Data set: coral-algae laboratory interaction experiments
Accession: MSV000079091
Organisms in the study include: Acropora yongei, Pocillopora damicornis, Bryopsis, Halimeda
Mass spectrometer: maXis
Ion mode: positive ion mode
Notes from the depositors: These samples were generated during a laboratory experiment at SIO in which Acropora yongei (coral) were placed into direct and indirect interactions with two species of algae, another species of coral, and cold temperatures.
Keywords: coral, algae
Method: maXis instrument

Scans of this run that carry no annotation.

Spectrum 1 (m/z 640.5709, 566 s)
- major, > 50 %: 226.951 262.271 412.816 538.893
- moderate, 15–50 %: 58.976 144.107 171.091 177.171 178.161 182.167 195.176 235.125 240.929 283.264 285.284 291.048 297.206 297.258 382.348 392.810 413.812 430.848 458.805 471.217 480.764 482.841 483.785 498.865 500.470 504.106 527.142 534.853 589.361 606.395 612.427 637.140

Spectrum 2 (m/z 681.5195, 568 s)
- major, > 50 %: 164.010 540.472 638.441
- moderate, 15–50 %: 120.969 129.066 135.006 138.982 157.053 184.080 270.969 303.320 340.356 468.327 535.389 541.488 559.469 578.028 639.462 640.465 641.477
- minor, ≤ 15 %: 144.103 145.992 189.173 341.354 362.356 401.254 453.529 475.237 498.304 530.982 541.595 542.498 610.297 620.466 640.444 643.356

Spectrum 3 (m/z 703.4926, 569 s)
- major, > 50 %: 226.954 362.935
- moderate, 15–50 %: 74.886 123.116 144.103 150.083 167.980 205.087 288.931 294.949 319.173 356.251 361.243 362.335 363.349 363.925 377.297 416.373 422.346 428.505 431.003 431.935 432.949 446.320 447.331 503.198 510.804 522.597 576.805 643.724 647.443 655.557 700.488 701.398 701.486 701.527

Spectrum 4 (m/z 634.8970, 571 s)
- major, > 50 %: 226.952
- moderate, 15–50 %: 129.049 137.062 158.947 158.968 184.083 193.095 226.991 227.955 229.035 236.155 271.204 294.931 520.827 608.818 631.494 633.160
- minor, ≤ 15 %: 153.054 160.963 256.171 256.887 263.119 275.151 294.977 297.859 322.861 335.195 344.365 362.949 364.876 387.181 433.353 458.844 467.204 588.388 604.704

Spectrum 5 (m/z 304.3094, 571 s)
- major, > 50 %: 212.235
- moderate, 15–50 %: 72.981 91.055 104.144 105.068 109.980 200.931 213.235 249.133

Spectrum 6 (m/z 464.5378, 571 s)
- major, > 50 %: 93.069 123.083 156.144 214.150 246.092 268.301 295.315 300.038 353.269 385.196 398.812 432.075 445.351 450.476 461.360
- moderate, 15–50 %: 120.959 195.095 242.264 270.331 320.875 335.134 337.160 344.837 365.910 369.008 399.300 416.497 433.221 435.234 459.368 462.403 462.459

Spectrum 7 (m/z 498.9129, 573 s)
- major, > 50 %: 226.954
- moderate, 15–50 %: 158.965 158.972 256.263 390.842 390.868 495.605 496.328 496.848
- minor, ≤ 15 %: 137.066 164.073 221.125 226.278 227.956 228.957 242.933 281.179 286.037 294.946 322.864 324.321 324.858 362.923 368.861 368.901 391.839 420.825 439.233 441.373 455.180 456.700 496.263 496.296 496.599 496.781 497.295

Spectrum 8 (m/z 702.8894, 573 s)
- major, > 50 %: 226.952
- moderate, 15–50 %: 158.957 362.105 362.921 566.762 700.743
- minor, ≤ 15 %: 193.095 227.959 228.964 292.139 292.220 294.938 321.167 332.195 341.081 343.015 371.181 430.908 431.905 432.397 433.121 446.383 453.527 473.382 482.785 498.839 499.155 504.758 558.932 565.466 573.408 578.246 602.427 611.366 620.732 699.659

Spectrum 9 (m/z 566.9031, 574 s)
- major, > 50 %: 226.951
- moderate, 15–50 %: 145.824 158.963 330.864 390.853 564.409
- minor, ≤ 15 %: 70.954 86.109 90.973 159.971 169.175 226.986 227.959 239.137 240.270 269.312 289.136 297.828 300.890 322.870 359.172 399.126 403.336 412.838 419.706 421.826 442.825 458.841 466.504 497.496 501.802 510.570 520.578 547.258 564.367 565.307

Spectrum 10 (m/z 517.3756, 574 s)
- major, > 50 %: 106.941 121.086 122.977 129.154 156.132 158.967 213.241 242.280 242.918 268.308 272.165 320.808 347.253 365.363 382.838 383.848 385.174 437.840 450.325 451.235 484.286 484.395 499.334 505.805 514.540 515.331 515.422 515.548
- moderate, 15–50 %: 243.138 261.220 322.888 474.457 483.297 485.342 486.322 514.400

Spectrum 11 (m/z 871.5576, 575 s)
- major, > 50 %: 184.072 207.995 320.160 324.723 397.190 406.339 407.346 407.386 411.305 443.360 453.510 453.538 506.400 522.609 522.662 538.590 546.319 558.788 569.298 569.332 573.481 589.773 608.789 619.896 628.699 670.811 690.773 698.738 725.185 753.703 780.480 803.512 804.373 811.782 822.564 824.555

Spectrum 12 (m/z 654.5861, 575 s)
- major, > 50 %: 177.173 195.173 226.950 258.227 262.246 272.749 285.275 297.201 300.869 311.222 311.262 389.693 403.451 447.809 451.262 500.452 500.486 518.481 521.812 597.456 598.477 601.906 640.534 651.317
- moderate, 15–50 %: 144.093 382.213 476.446 480.765 502.767 518.522 535.793 585.835 597.349 620.902 651.458 652.581

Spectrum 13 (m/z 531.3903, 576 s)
- major, > 50 %: 531.386
- moderate, 15–50 %: 142.969 172.891 186.220 186.839 218.937 227.956 241.918 256.926 268.279 308.909 326.937 329.245 374.925 398.367 402.669 402.848 403.255 429.336 442.390 445.200 455.385 459.249 463.216 483.415 499.319 500.333 528.373 528.409 529.345 529.387 529.557
- minor, ≤ 15 %: 184.032 230.760 330.875 473.370

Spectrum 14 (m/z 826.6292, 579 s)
- major, > 50 %: 184.073
- moderate, 15–50 %: 55.967 104.112 126.005 187.100 227.959 251.117 351.150 353.153 441.316 445.221 447.388 475.834 488.978 497.408 512.314 522.603 572.424 574.490 578.799 578.897 688.827 715.776 764.479 790.477 808.557 809.552 809.591 822.558 823.544 823.600 824.806
- minor, ≤ 15 %: 442.135 646.758 686.502 803.465

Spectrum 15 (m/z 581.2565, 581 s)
- major, > 50 %: 226.959 282.315 450.812
- moderate, 15–50 %: 113.138 158.961 183.067 240.950 242.933 254.284 255.289 268.291 300.878 308.911 312.861 312.890 330.873 330.888 332.880 341.165 360.215 364.809 380.701 380.861 398.898 401.878 402.871 403.905 437.318 445.299 473.822 477.169 522.437 563.575 578.389 579.353 579.680

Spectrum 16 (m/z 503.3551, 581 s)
- major, > 50 %: 109.096 125.104 149.141 151.146 158.963 187.154 228.944 228.983 244.895 256.890 305.166 305.243 322.866 322.892 323.866 324.882 326.113 330.899 371.138 390.845 391.318 392.345 392.838 398.850 420.808 421.812 435.216 435.338 457.269 471.316 472.343 485.312 500.401
- moderate, 15–50 %: 362.850 397.165 473.329

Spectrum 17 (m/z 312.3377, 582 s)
- major, > 50 %: 102.049 107.965 180.170 229.237 250.201 286.027 294.321 295.318 310.052 310.304
- moderate, 15–50 %: 283.122

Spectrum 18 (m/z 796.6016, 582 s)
- major, > 50 %: 184.073 737.494 738.514
- moderate, 15–50 %: 130.163 185.085 205.021 226.966 349.189 361.281 374.309 388.947 413.261 416.306 431.356 439.354 474.403 478.826 518.356 545.231 548.786 556.561 558.796 617.788 619.484 645.706 651.326 680.715 683.701 701.770 733.495 739.512 740.512 740.729 742.293 754.002 793.573

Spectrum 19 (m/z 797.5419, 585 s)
- major, > 50 %: 184.071
- moderate, 15–50 %: 185.080 226.952 256.957 398.891 437.314 483.296 495.296 532.731 581.808 605.804 616.800 625.238 637.864 644.751 663.699 670.693 673.219 675.356 676.276 680.678 688.215 708.633 711.356 737.485 738.540 783.518 794.891
- minor, ≤ 15 %: 458.827 461.868 614.772 638.501 675.863 793.452 795.481 795.537

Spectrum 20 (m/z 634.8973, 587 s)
- major, > 50 %: 226.953
- moderate, 15–50 %: 158.960 362.920
- minor, ≤ 15 %: 90.992 150.959 189.017 227.001 227.941 252.914 253.198 255.052 255.233 263.126 265.946 281.243 285.218 294.933 305.140 309.273 330.886 337.223 345.363 378.890 411.244 432.982 438.847 441.968 458.837 465.788 468.930 471.828 500.784 525.421 598.901 632.490 633.166

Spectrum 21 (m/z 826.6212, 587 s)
- major, > 50 %: 184.073
- moderate, 15–50 %: 185.072 223.111
- minor, ≤ 15 %: 123.134 132.099 143.814 159.974 161.118 226.950 362.913 439.093 445.369 447.919 451.254 452.501 458.284 467.523 469.119 504.457 575.808 584.254 615.771 624.455 624.852 640.530 646.775 669.770 671.242 680.271 692.721 764.534 806.547 808.566 810.602 823.537 823.561

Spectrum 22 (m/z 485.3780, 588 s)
- major, > 50 %: 485.373
- moderate, 15–50 %: 117.068 129.991 145.976 147.964 158.962 162.937 176.994 181.093 219.082 226.955 244.154 247.142 280.937 300.885 315.225 322.860 391.317 419.401 421.227 462.409 483.302
- minor, ≤ 15 %: 125.023 184.091 233.854 336.308 350.306 391.234 398.892 419.328 443.383 445.285 467.369 472.351 472.804 482.381

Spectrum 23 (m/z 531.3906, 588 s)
- major, > 50 %: 98.093 149.091 158.975 203.017 222.924 270.312 329.217 329.250 342.833 352.878 352.930 365.831 378.875 379.037 405.215 433.264 463.260 496.345 497.324 528.557 529.307 529.406
- moderate, 15–50 %: 97.859 335.182 343.256 366.889 391.324 411.963 442.190 461.349 465.218 499.350 511.330 528.448 529.428 529.508

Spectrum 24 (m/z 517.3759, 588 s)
- major, > 50 %: 68.939 116.053 122.973 123.043 153.064 158.973 203.921 226.952 242.290 247.233 314.738 329.236 339.337 382.829 385.199 417.339 448.354 451.266 452.839 485.346 486.358 488.272 515.281 515.377 515.431 515.507
- moderate, 15–50 %: 90.971 388.804 398.841 402.861 422.844 449.352 478.311 487.372 497.328 499.321

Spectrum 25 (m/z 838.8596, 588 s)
- major, > 50 %: 184.078 362.932 430.919
- moderate, 15–50 %: 118.969 158.972 226.067 226.957 236.767 245.114 294.926 362.927 377.313 431.940 432.900 452.531 453.500 456.851 460.043 467.527 498.908 504.189 522.586 528.310 581.442 613.415 643.518 668.274 682.413 694.057 706.769 729.702 767.534 771.543 773.184 810.635 834.584

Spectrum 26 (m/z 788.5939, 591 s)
- major, > 50 %: 184.074 185.072 466.540 729.487 730.496 731.489 732.492
- moderate, 15–50 %: 146.981 221.102 226.950 266.997 311.009 406.380 436.825 466.849 467.865 470.269 489.172 524.459 527.446 534.846 542.758 556.938 557.825 559.796 584.748 594.782 595.301 606.804 608.812 617.923 635.748 644.809 678.725 690.221 732.577

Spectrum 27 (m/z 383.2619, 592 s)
- major, > 50 %: 315.207 317.207
- moderate, 15–50 %: 116.055 122.988 130.964 132.970 133.958 147.024 175.207 201.069 219.094 228.074 229.101 233.115 234.745 241.087 245.123 245.145 246.126 247.144 259.152 261.146 272.141 273.167 285.177 298.143 309.192 316.223 318.210 321.256 342.212 342.223 342.236 343.214 344.213 381.288

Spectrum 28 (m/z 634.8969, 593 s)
- major, > 50 %: 158.967 226.951
- moderate, 15–50 %: 66.049 90.976 135.007 196.101 242.249 271.135 295.944 305.181 390.879 412.837 418.687 419.363 428.845 466.515 466.532 483.795 547.504 569.672 598.369 633.163
- minor, ≤ 15 %: 199.050 228.957 267.169 277.196 283.250 294.939 403.327 429.341 458.829 476.845 529.392 533.439 536.497 615.468

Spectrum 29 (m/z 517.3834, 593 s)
- major, > 50 %: 205.197 364.823 382.819 499.362
- moderate, 15–50 %: 112.084 120.077 128.952 135.116 158.965 166.045 177.183 185.017 192.115 242.921 244.899 245.113 270.304 275.269 301.200 310.911 316.828 320.231 322.869 332.319 373.290 379.191 402.896 452.262 455.329 464.299 485.318 501.369 511.319 515.367 515.418 515.518

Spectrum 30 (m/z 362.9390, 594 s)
- major, > 50 %: 158.967
- moderate, 15–50 %: 54.074 122.986 131.163 137.092 149.127 179.141 190.990 218.937 226.961 227.950 282.888 283.889 300.897 301.887 347.163 348.260 361.198
- minor, ≤ 15 %: 71.935 83.075 128.864 159.165 227.047 240.149 260.902 292.271 295.902 301.155 303.166 361.238

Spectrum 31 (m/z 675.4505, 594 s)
- major, > 50 %: 123.122 226.938 226.958 265.945 281.156 298.961 301.914 310.154 337.233 356.103 363.290 389.214 390.839 395.033 396.338 460.784 466.535 467.540 488.784 491.822 498.302 514.489 514.561 515.495 532.509 533.532 671.889 672.337 672.415
- moderate, 15–50 %: 227.959 298.185 320.872 401.261 468.545 605.427 673.451

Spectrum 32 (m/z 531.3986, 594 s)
- major, > 50 %: 112.117 140.145 146.986 158.961 189.972 207.136 226.955 230.953 259.151 280.276 333.276 334.915 342.290 382.831 395.187 463.185 499.327 513.362 525.196 529.387 529.395 529.451
- moderate, 15–50 %: 129.982 191.922 221.080 240.918 293.203 326.225 330.888 340.876 353.220 375.348 481.301 499.372 512.102 529.817

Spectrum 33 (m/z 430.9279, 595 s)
- major, > 50 %: 158.965
- moderate, 15–50 %: 226.952 256.187 300.884 311.300 317.211 322.875 428.216 429.321
- minor, ≤ 15 %: 62.899 90.967 150.124 158.066 161.019 164.068 182.068 182.970 201.173 207.130 227.954 262.913 278.912 297.115 298.268 301.324 310.056 312.301 369.402 381.868 385.201 387.176 407.238 410.313 412.370 413.295 429.275

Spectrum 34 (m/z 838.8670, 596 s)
- major, > 50 %: 362.931 466.536
- moderate, 15–50 %: 135.008 172.115 184.074 199.185 226.956 227.174 278.154 294.935 330.238 364.167 404.790 430.903 430.957 439.168 455.856 467.541 468.568 498.892 509.492 520.959 566.904 570.124 630.765 643.507 647.416 658.731 700.722 706.765 738.713 748.695 759.752 822.650 836.002 836.554

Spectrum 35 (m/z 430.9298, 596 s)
- major, > 50 %: 158.964
- moderate, 15–50 %: 226.950 300.886 429.329
- minor, ≤ 15 %: 77.099 90.988 105.062 160.967 164.124 165.089 177.091 180.948 224.917 263.161 275.201 282.880 283.254 293.156 295.124 299.154 301.894 311.290 312.294 317.140 317.200 322.872 357.208 361.104 401.170 422.925 428.348 429.382

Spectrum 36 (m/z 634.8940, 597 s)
- major, > 50 %: 226.953
- minor, ≤ 15 %: 122.075 129.989 158.967 165.060 215.094 227.007 227.950 239.091 240.927 254.271 278.300 282.307 294.953 298.879 308.923 325.139 349.301 362.931 406.893 410.825 413.865 430.910 445.347 458.849 475.340 476.789 498.259 531.815 545.497 558.379 561.168 561.522 563.464 631.424 632.979

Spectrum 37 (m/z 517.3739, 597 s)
- major, > 50 %: 95.088 129.995 174.939 245.083 264.269 306.902 347.883 431.328 449.235 485.322 501.499 515.396
- moderate, 15–50 %: 122.973 123.116 158.972 175.947 177.088 207.087 226.955 311.125 323.864 338.839 342.825 377.386 382.825 385.179 400.840 417.354 422.823 461.280 474.352 500.445 505.282 514.413 514.540 515.329

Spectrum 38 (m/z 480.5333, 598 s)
- major, > 50 %: 94.036 118.880 123.065 172.117 212.110 228.242 230.932 231.933 240.916 252.149 277.021 303.215 304.859 312.097 315.164 322.859 323.227 345.240 357.152 420.276 433.342 439.109 441.379 442.319 456.918 464.278 478.301 478.333 478.375 478.532
- moderate, 15–50 %: 330.936 333.226 413.254 422.439 435.214 477.271

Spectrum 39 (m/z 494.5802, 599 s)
- major, > 50 %: 158.966 242.289 492.548
- moderate, 15–50 %: 122.062 172.113 224.902 226.956 226.982 230.926 240.933 241.926 242.914 243.287 254.307 262.913 270.318 271.916 272.332 288.912 352.124 359.134 360.851 382.287 400.828 438.530 447.338 448.247 455.330 492.143 492.361
- minor, ≤ 15 %: 148.124 271.325 382.843 435.223 491.554 492.234

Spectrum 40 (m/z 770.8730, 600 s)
- major, > 50 %: 184.072 226.951
- moderate, 15–50 %: 95.072 125.005 159.968 184.115 185.076 186.076 263.071 286.912 294.944 308.912 362.920 362.933 363.931 380.206 381.323 430.913 445.296 466.534 467.521 467.545 525.862 538.318 547.304 559.403 610.836 613.738 619.678 646.490 653.719 657.170 678.743 707.491 768.440 768.576
